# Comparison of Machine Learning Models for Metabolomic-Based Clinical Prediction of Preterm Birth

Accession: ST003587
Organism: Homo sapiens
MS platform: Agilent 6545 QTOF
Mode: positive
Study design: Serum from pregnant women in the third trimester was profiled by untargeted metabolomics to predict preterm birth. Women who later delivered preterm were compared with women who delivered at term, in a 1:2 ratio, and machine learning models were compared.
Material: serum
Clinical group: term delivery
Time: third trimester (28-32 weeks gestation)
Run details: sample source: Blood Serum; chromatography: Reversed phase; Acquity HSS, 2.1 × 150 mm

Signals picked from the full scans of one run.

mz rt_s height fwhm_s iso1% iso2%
191.599 498 8.4e2 3 - -
349.161 498 6.2e2 10 - -
303.216 498 1.7e3 3 - -
542.334 498 1.1e3 9 - -
374.227 498 5.8e2 12 - -
128.951 499 1.6e3 118 - -
253.178 499 1.5e3 7 - -
279.156 499 1.1e3 20 - -
160.957 499 6.3e2 88 - -
280.190 499 7.6e2 6 - -
126.075 500 6.1e2 3 - -
542.836 500 6.9e2 11 - -
198.186 500 1.0e3 4 - -
313.234 500 7.0e2 4 - -
396.240 500 5.2e2 15 - -
520.320 501 1.1e3 13 - -
412.320 501 5.4e2 6 - -
498.809 501 6.2e2 11 - -
191.107 501 5.2e2 4 - -
520.822 502 6.9e2 10 - -
235.130 502 5.9e2 5 - -
279.192 502 2.1e3 10 - -
453.179 502 1.2e3 4 - -
637.410 502 1.1e3 15 32 -
498.308 502 1.1e3 12 - -
232.590 502 1.0e3 4 - -
255.157 502 9.4e2 3 - -
476.185 502 8.8e2 4 - -
414.285 502 7.3e2 1 - -
233.591 502 6.6e2 4 - -
407.182 503 3.8e3 3 19 -
224.604 503 2.4e3 3 26 -
221.117 503 1.5e3 3 - -
388.201 503 1.4e3 2 36 -
281.172 503 1.1e3 10 - -
459.196 503 8.1e2 3 - -
175.112 503 7.6e2 3 - -
681.436 503 6.7e2 15 - -
208.065 503 6.7e2 4 - -
342.176 503 7.9e2 3 42 -
208.099 503 7.3e2 5 - -
374.163 503 1.5e3 4 - -
333.166 503 8.6e2 4 - -
161.096 503 5.7e2 4 - -
203.106 503 5.1e2 3 - -
262.144 504 2.0e3 4 - -
178.581 504 1.7e3 4 23 -
199.094 504 7.8e2 5 - -
57.069 504 6.0e2 5 - -
414.294 504 5.9e2 3 - -
339.154 504 2.4e3 4 15 -
315.135 504 1.7e3 3 48 -
593.385 504 1.7e3 11 28 -
233.153 504 1.1e3 4 - -
531.218 504 1.1e3 3 23 -
114.502 504 7.1e2 4 - -
269.111 504 6.4e2 3 - -
269.147 504 5.6e2 4 - -
187.586 504 5.2e2 5 - -
450.320 504 1.2e3 4 - -
472.302 504 1.1e3 3 39 -
137.523 504 9.5e2 4 - -
278.117 504 6.5e2 3 - -
555.224 504 5.1e2 2 - -
275.161 505 2.9e3 11 15 -
307.048 505 2.6e3 4 13 -
269.172 505 2.3e3 3 15 -
242.070 505 1.9e3 3 - -
172.052 505 1.0e3 4 - -
121.028 505 7.5e2 4 - -
181.039 505 6.1e2 4 - -
324.038 505 5.6e2 4 - -
159.525 505 7.1e2 4 - -
340.023 505 6.3e2 4 - -
347.182 505 1.0e3 4 - -
476.295 505 9.4e2 13 65 -
454.282 506 9.5e2 12 - -
93.989 506 7.6e2 4 - -
251.127 506 1.1e3 4 - -
319.187 507 9.9e2 5 - -
379.208 507 8.3e2 4 - -
174.559 507 5.4e2 4 - -
549.359 507 2.1e3 12 27 -
209.117 507 7.0e2 3 - -
544.404 507 5.2e2 11 - -
505.334 507 2.9e3 11 - -
437.192 507 1.5e3 3 27 -
255.099 507 8.6e2 4 - -
445.198 508 5.6e2 11 - -
505.276 508 1.1e3 3 - -
439.229 509 1.6e3 4 24 -
271.241 509 6.0e2 3 - -
333.203 509 3.3e3 3 20 -
432.268 509 7.3e2 13 48 -
337.161 510 1.7e3 4 14 -
219.175 510 1.0e3 5 - -
462.310 510 7.9e2 9 - -
561.360 510 1.8e3 6 32 -
506.337 510 6.4e2 10 - -
456.352 510 6.1e2 10 - -
490.306 510 5.5e2 7 - -
461.308 511 3.5e3 10 - -
339.177 511 2.4e3 7 18 -
489.302 511 2.2e3 6 - -
363.177 511 1.6e3 4 - -
410.256 511 5.2e2 15 - -
231.136 512 3.1e3 4 - -
122.096 512 2.5e3 5 - -
335.218 512 9.9e2 9 - -
232.136 512 5.3e2 6 - -
121.088 512 3.5e3 3 - -
500.378 513 5.7e2 12 - -
483.255 513 5.4e2 8 - -
297.177 513 1.6e3 4 - -
305.208 514 3.4e3 9 20 -
269.208 514 1.5e3 4 - -
349.197 514 5.3e2 21 - -
317.172 514 6.3e2 10 - -
186.185 515 1.0e3 7 - -
321.166 515 2.7e3 4 - -
418.285 515 6.8e2 9 - -
335.182 515 1.7e3 7 19 -
249.146 515 1.4e3 4 - -
315.156 515 8.7e2 4 - -
415.210 515 5.9e2 4 - -
469.287 516 6.1e2 15 - -
417.282 516 3.8e3 9 - -
323.146 516 1.7e3 4 - -
473.145 516 1.2e3 8 - -
419.239 516 5.2e2 4 - -
615.380 516 6.0e2 8 - -
451.163 517 9.4e2 9 - -
347.182 517 5.2e2 4 - -
195.583 517 5.8e2 3 - -
353.192 518 6.5e2 5 - -
297.065 518 5.6e2 5 - -
361.234 518 5.1e2 7 - -
327.008 519 9.7e2 4 - -
329.005 519 8.5e2 6 - -
317.136 519 8.1e2 3 - -
348.989 519 2.6e3 5 - -
350.986 519 2.3e3 5 - -
447.274 519 1.0e3 12 - -
261.145 519 9.7e2 5 - -
352.983 519 6.0e2 6 - -
223.130 519 5.4e2 10 - -
405.259 520 6.7e2 4 - -
289.177 520 1.1e3 4 - -
571.355 520 7.6e2 10 57 -
417.224 520 6.3e2 4 - -
98.984 520 8.1e2 6 - -
373.255 521 1.1e3 7 - -
255.195 521 1.1e3 6 - -
269.172 521 3.5e3 4 13 -
345.203 521 1.6e3 4 22 -
237.184 521 9.5e2 4 - -
289.201 522 2.4e3 4 16 -
221.151 522 3.9e3 9 - -
425.260 522 9.2e2 13 - -
549.344 522 8.8e2 10 57 -
435.234 522 6.3e2 4 - -
258.280 522 5.8e2 8 - -
343.247 523 1.9e3 3 16 -
517.276 523 5.9e2 4 - -
361.257 523 1.7e3 4 23 -
664.423 523 1.5e3 6 - -
293.136 523 1.2e3 3 - -
96.961 523 7.7e2 28 - -
200.106 523 6.8e2 3 - -
265.141 524 1.4e3 4 - -
363.177 524 1.7e3 4 22 -
324.216 524 7.9e2 4 - -
665.438 524 7.2e2 9 - -
304.299 524 6.3e2 6 - -
179.106 524 1.1e3 4 - -
235.167 525 1.8e3 8 - -
195.583 525 1.1e3 5 40 -
403.248 525 1.1e3 13 52 -
188.070 526 1.1e3 3 - -
122.097 526 9.5e2 7 - -
263.158 526 6.5e2 5 - -
186.957 526 1.2e3 84 - -
527.329 526 7.5e2 11 - -
505.316 527 7.0e2 13 55 -
183.175 527 5.2e2 5 - -
237.146 527 1.3e3 4 - -
329.229 528 3.8e3 5 16 -
381.234 528 1.1e3 12 37 -
313.164 528 1.0e3 3 - -
369.226 528 5.8e2 3 - -
398.240 528 1.9e3 3 26 -
386.252 528 1.7e3 4 22 -
351.215 528 1.2e3 4 - -
407.182 528 1.2e3 4 - -
295.153 528 1.0e3 4 - -
616.461 528 7.4e2 8 - -
739.479 529 7.7e2 10 33 -
468.307 529 6.0e2 4 - -
347.218 529 5.3e2 7 - -
163.586 530 1.7e3 3 - -
